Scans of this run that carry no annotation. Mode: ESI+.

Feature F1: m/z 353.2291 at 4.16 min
strong (>30%): 353.231
medium (5-30%): 351.209 335.241 329.128 293.205 288.112 271.173 269.082 263.163 255.174 229.127 223.138 215.154 213.132 209.124 204.149 192.119 185.099 178.132 176.125 175.112 173.151 167.146 163.131 141.091 107.088 101.059 99.049

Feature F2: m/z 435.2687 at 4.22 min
strong (>30%): 435.269
medium (5-30%): 433.249 419.277 417.265 416.233 393.835 381.235 375.205 343.202 329.712 328.203 279.164 276.743 260.137 257.136 250.156 235.094 209.150 208.879 208.074 203.120 181.084 167.073 162.074 157.103 99.043 97.069 93.071

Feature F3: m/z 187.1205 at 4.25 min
strong (>30%): 187.121
medium (5-30%): 173.114 169.115 151.054
weak (<5%): 111.142

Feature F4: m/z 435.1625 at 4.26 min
strong (>30%): 435.161 433.257 433.219 433.185 415.233 251.124 250.158 246.139 245.137 235.128 227.130 207.064 123.082 91.051
medium (5-30%): 417.260 398.276 357.210 347.212 261.188 228.129 226.109 223.126 202.110 200.099 189.113 159.063 139.042 104.065

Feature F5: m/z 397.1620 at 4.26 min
strong (>30%): 397.167 395.237 341.197 306.678 273.097 245.117 175.042 165.127 135.116 102.064
medium (5-30%): 389.121 381.234 379.243 356.220 331.127 283.154 279.170 267.150 245.073 223.092 217.048 210.124 169.087 163.112 163.037 124.049 121.099 114.100

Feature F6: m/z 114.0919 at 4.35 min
strong (>30%): 114.092
medium (5-30%): 79.549

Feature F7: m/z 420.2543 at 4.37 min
strong (>30%): 405.227 403.253 387.219 385.229 383.254 376.174 310.208 291.193 279.111 267.157 245.135 235.109 233.187 229.143 227.126 227.060 221.116 206.958 205.146 203.131 199.129 195.100 193.122 179.052 147.067 127.073 125.094 84.083

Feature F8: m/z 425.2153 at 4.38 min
strong (>30%): 425.211 423.230
medium (5-30%): 418.678 390.231 389.255 375.243 357.090 347.154 341.688 321.216 292.152 271.068 250.178 249.155 241.142 227.123 209.156 201.087 193.147 176.114 168.099 165.064 147.113 143.111 139.111 127.071 125.103 84.046

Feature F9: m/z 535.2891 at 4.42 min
strong (>30%): 533.302 501.313 465.307 390.230 379.213 296.230 291.155 225.105
medium (5-30%): 437.349 432.200 381.192 325.183 312.172 284.143 267.115 251.165 227.132 225.158 213.108 195.072 184.102 183.117 176.101 163.110 161.097 141.092 123.080 96.090

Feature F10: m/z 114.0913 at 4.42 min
strong (>30%): 114.092
medium (5-30%): 114.550

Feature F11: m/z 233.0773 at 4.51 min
strong (>30%): 233.080 136.049 133.103
medium (5-30%): 215.116 187.114 177.086 147.081 111.052 109.094

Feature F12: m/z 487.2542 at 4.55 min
strong (>30%): 470.260 469.246 246.157 227.129 161.101
medium (5-30%): 417.295 376.009 335.663 332.159 320.115 287.076 286.139 279.161 245.141 245.089 231.082 228.136 218.068 209.148 208.138 171.090 153.088 151.113 137.061 125.097 99.085 97.104 95.043

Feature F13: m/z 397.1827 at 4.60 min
strong (>30%): 397.183
medium (5-30%): 211.134
weak (<5%): 381.219 379.212 377.280 321.198 320.114 319.203 312.158 311.147 298.229 277.221 222.162 221.151 213.172 210.124 198.972 197.133 193.162 193.121 189.086 183.139 183.101 171.105 121.099 105.063 97.063 85.068

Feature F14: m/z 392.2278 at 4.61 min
strong (>30%): 113.060
medium (5-30%): 392.227 386.185 377.272 377.202 355.239 341.202 319.235 315.230 309.199 295.215 288.166 247.176 234.155 233.114 217.160 205.124 200.153 195.139 157.105 153.092 149.100 137.094 127.109 126.101 125.092 113.094 99.104

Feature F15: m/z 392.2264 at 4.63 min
strong (>30%): 113.060
medium (5-30%): 392.226 390.195 378.087 377.264 375.127 319.124 271.074 254.130 242.222 241.160 238.142 199.148 189.088 184.998 169.136 157.088 153.058 147.035 141.086 139.108 127.113 123.077 115.047 114.073 114.058 111.081 99.080

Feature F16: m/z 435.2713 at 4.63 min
strong (>30%): 435.270 245.134 113.060
medium (5-30%): 433.258 433.218 399.234 391.313 377.217 335.184 323.690 317.167 309.167 249.048 227.123 218.079 211.098 211.060 208.013 189.100 177.160 174.135 163.082 151.108 144.109 135.075 133.050 122.074 114.058

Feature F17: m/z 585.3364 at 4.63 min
strong (>30%): 585.340 583.363 583.232 582.291 568.305 470.212 453.331 446.122 445.327 433.161 411.193 395.199 324.213 291.094 283.137 279.140 249.054 235.069 233.080 227.130 223.122 218.127 217.127 216.122 183.117 176.096 127.079 123.042

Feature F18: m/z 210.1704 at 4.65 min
strong (>30%): 149.061 102.096
medium (5-30%): 200.131 193.116 192.149 191.107 173.138 173.104 137.058 113.103 105.035 101.100 100.086 75.943

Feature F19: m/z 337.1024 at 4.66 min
strong (>30%): 337.105 335.219
medium (5-30%): 335.272 335.180 319.284 318.182 317.216 307.066 289.177 281.093 280.066 271.137 249.048 243.069 223.077 190.131 177.107 128.067 102.088 99.027
weak (<5%): 258.864

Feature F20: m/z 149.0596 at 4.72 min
strong (>30%): 103.054 92.049

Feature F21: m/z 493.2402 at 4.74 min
strong (>30%): 493.240
medium (5-30%): 491.301 491.263 491.227 477.318 420.316 419.268 406.132 399.139 379.110 377.142 349.196 347.167 335.180 313.199 303.200 281.129 264.183 249.105 225.098 209.083 204.125 165.091 155.131 147.090 143.116 122.096 95.087

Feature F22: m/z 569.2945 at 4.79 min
strong (>30%): 569.291 567.337 395.669 312.115 244.110 133.099 95.050
medium (5-30%): 567.383 566.325 555.313 549.305 543.811 535.311 513.290 423.270 411.120 361.214 360.182 344.187 321.179 306.134 288.142 246.168 222.150 217.159 207.101 184.097 164.113

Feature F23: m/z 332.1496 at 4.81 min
strong (>30%): 196.144 149.058
medium (5-30%): 315.239 315.118 314.246 313.241 298.244 297.268 297.192 281.099 279.195 277.179 269.188 258.139 251.207 243.059 238.110 223.102 211.083 210.120 181.122 171.055 159.082 149.031 145.104 141.092 131.093 100.000

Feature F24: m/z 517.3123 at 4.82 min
strong (>30%): 517.307 515.226 485.341 482.708 481.313 480.339 479.351 463.292 458.218 398.311 393.872 359.244 275.170 275.075 273.106 269.135 217.129 212.143 201.125 194.165 163.141 155.106 153.096 147.107 129.078 101.060 95.048 86.096

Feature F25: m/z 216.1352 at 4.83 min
strong (>30%): 216.138
medium (5-30%): 201.171 197.118 189.145 186.145 168.055 133.906 126.093 124.082 119.087 106.068 95.087

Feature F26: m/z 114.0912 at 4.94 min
strong (>30%): 114.092
medium (5-30%): 95.975

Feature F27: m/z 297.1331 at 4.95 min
strong (>30%): 133.065
medium (5-30%): 297.133 280.237 279.233 267.132 262.177 259.165 251.126 234.164 226.163 203.148 189.108 183.139 181.158 177.161 169.126 163.115 151.076 137.100 135.965 134.070 129.054 109.108 105.070 99.046
weak (<5%): 295.141 160.965 140.902

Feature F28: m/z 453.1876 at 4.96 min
strong (>30%): 453.188
medium (5-30%): 451.263 451.213 397.193 356.319 351.239 345.197 338.089 309.195 304.131 294.180 281.147 265.126 249.098 231.105 229.105 220.104 213.029 187.116 184.070 183.168 181.080 175.155 173.091 153.090 109.106 107.085 101.052

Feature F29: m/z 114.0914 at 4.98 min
strong (>30%): 114.091
medium (5-30%): 97.027

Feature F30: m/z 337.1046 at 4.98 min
strong (>30%): 337.105
medium (5-30%): 335.223 335.182 321.176 320.288 319.188 318.216 303.205 293.211 271.205 267.160 267.066 265.132 263.046 259.165 254.165 247.066 241.092 236.198 228.102 203.134 171.100 168.148 156.111 136.053 130.062 124.109 101.064

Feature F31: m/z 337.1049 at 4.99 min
strong (>30%): 337.102 335.220
medium (5-30%): 335.194 321.165 319.198 283.231 263.146 257.162 254.175 250.231 248.134 245.066 219.092 203.145 193.881 185.133 173.117 167.068 137.061 136.074 136.053 125.098 123.117
weak (<5%): 199.030

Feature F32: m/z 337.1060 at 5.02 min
strong (>30%): 337.104
medium (5-30%): 335.225 335.177 321.226 319.209 316.096 303.156 301.220 263.078 260.204 259.168 253.185 253.017 243.128 242.141 242.085 241.086 205.162 183.074 177.088 169.126 155.107 143.082 138.051 136.051 127.075 124.104 111.114

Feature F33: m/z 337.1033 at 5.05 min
strong (>30%): 337.105
medium (5-30%): 335.222 335.163 323.228 323.146 321.216 321.162 321.091 320.206 318.246 309.104 305.157 301.207 290.103 274.142 245.120 245.063 237.151 228.072 215.055 209.150 202.111 193.064 192.099 185.131 155.110 136.046 87.043

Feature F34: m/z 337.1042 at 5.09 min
strong (>30%): 337.104
medium (5-30%): 335.209 335.177 335.152 319.117 311.163 305.139 293.218 291.172 259.091 256.112 245.067 221.116 197.083 185.028 183.115 147.117 134.067 124.118 95.083

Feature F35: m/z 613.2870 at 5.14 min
strong (>30%): 613.288 611.298 595.319 425.190 227.058
medium (5-30%): 611.339 597.327 569.065 458.181 455.251 426.202 397.185 303.107 301.165 282.102 272.134 263.094 243.140 235.137 235.080 234.103 217.103 214.039 209.155 187.073 146.100 109.104 107.073

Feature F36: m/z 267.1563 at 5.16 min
strong (>30%): 267.154
medium (5-30%): 249.207 249.163 209.212 209.114 191.914 191.109 173.137 167.106 151.041 125.098 123.112 99.046
weak (<5%): 86.942

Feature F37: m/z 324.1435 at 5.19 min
strong (>30%): 324.139 308.082 305.178 299.136 278.182 277.142 163.081 155.031 133.050 123.108 111.043
medium (5-30%): 312.118 309.226 295.144 289.180 287.162 249.063 231.041 207.103 200.147 195.099 192.074 171.102 168.135 161.058 124.120 115.034 87.054

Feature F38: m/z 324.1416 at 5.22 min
strong (>30%): 324.141
medium (5-30%): 322.205 307.205 307.174 287.166 278.219 278.145 277.143 268.092 262.123 247.053 237.113 207.015 205.154 203.122 202.122 179.073 173.038 167.148 155.033 155.013 124.122 124.100 123.115 116.042 110.034 95.083
weak (<5%): 115.036

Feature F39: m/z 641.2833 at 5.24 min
strong (>30%): 641.285 471.188 453.175 263.083 245.060
medium (5-30%): 639.329 622.393 535.328 453.525 451.276 440.227 408.057 406.257 402.213 369.168 345.141 333.229 316.142 301.120 281.136 248.919 243.090 231.126 227.127 223.065 219.180 209.146 209.120

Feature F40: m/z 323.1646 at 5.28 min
strong (>30%): 323.164 187.079 177.089 176.083 152.074 151.075 136.049 115.111
medium (5-30%): 321.252 305.119 292.148 279.141 254.093 237.084 217.113 215.072 209.084 200.055 193.092 175.085 166.079 159.081 158.108 147.069 145.103 133.064 105.076 95.084

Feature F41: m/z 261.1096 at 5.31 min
strong (>30%): 261.108
medium (5-30%): 243.218 243.193 243.156 225.146 207.176 133.062

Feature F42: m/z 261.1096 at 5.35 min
strong (>30%): 261.109
medium (5-30%): 243.190 227.165 225.751 217.121 208.140 191.137 154.869 145.100 133.101 131.082

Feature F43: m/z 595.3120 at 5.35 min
strong (>30%): 595.314
medium (5-30%): 593.383 593.326 593.293 592.331 581.310 575.365 559.369 549.321 465.234 464.350 425.068 423.246 407.274 405.227 377.256 338.221 337.097 321.162 299.203 241.065 237.163 228.124 207.156 207.093 197.072 121.105 109.065

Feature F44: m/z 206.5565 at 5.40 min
strong (>30%): 197.013 105.033
medium (5-30%): 204.048 201.015 195.071 195.049 179.001 160.995 106.037 105.002 95.054

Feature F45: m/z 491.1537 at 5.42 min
strong (>30%): 334.096
medium (5-30%): 475.104 389.087 371.080 336.093 335.100 160.993 149.059 105.033
weak (<5%): 476.108 282.084 215.023 197.009 150.064 106.036

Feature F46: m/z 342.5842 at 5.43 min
strong (>30%): 283.025 265.006 105.034
medium (5-30%): 325.282 323.152 307.222 290.261 285.022 284.033 283.059 282.038 268.169 256.998 239.995 238.998 230.989 218.976 213.099 176.966 169.971 169.084 167.065 163.079 160.091 151.113 150.047 149.060 97.100

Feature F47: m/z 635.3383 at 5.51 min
strong (>30%): 635.342 337.104
medium (5-30%): 557.383 522.095 501.422 477.256 476.265 475.233 462.283 425.252 409.209 407.209 365.143 361.151 323.221 318.193 289.184 281.113 272.154 261.304 249.117 234.069 215.148 206.122 189.108 179.105 177.107 171.118

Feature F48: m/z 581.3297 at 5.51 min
strong (>30%): 581.331
medium (5-30%): 579.360 579.354 567.352 517.283 455.216 435.273 411.210 379.211 364.204 338.106 337.094 309.174 293.211 287.196 275.195 267.156 257.152 245.063 239.163 229.051 210.116 187.076 171.103 163.036 144.089 123.082 97.037

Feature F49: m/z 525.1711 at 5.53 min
strong (>30%): 525.176
medium (5-30%): 523.286 505.355 488.746 373.198 367.175 365.262 360.304 352.327 277.221 269.212 267.194 241.195 233.190 211.104 197.131 158.080 139.142 110.107 99.045
weak (<5%): 488.240 483.341 225.093 213.126 201.127 189.116 107.086 97.063

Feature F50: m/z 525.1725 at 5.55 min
strong (>30%): 525.174
medium (5-30%): 361.293
weak (<5%): 523.334 515.284 505.258 493.311 482.186 471.340 428.668 427.218 422.690 407.279 393.219 360.286 317.185 307.185 305.244 245.142 233.087 209.150 197.125 179.143 175.151 171.103 165.059 142.089 99.049 83.049

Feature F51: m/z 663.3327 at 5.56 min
strong (>30%): 663.337
medium (5-30%): 661.392 661.314 660.430 629.260 579.284 503.323 503.137 493.240 479.248 475.235 457.288 437.268 437.217 431.903 399.249 373.221 325.262 304.928 281.118 261.141 249.113 227.127 227.106 207.113 189.144 163.115 160.115

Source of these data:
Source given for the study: Homo sapiens
Instrument: maXis
Study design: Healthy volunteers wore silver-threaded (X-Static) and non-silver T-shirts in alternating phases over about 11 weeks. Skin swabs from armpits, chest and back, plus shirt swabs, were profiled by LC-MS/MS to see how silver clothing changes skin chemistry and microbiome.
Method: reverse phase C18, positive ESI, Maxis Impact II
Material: shirt swab
Time: Week 11
Data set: Lululemon clothes study
Accession: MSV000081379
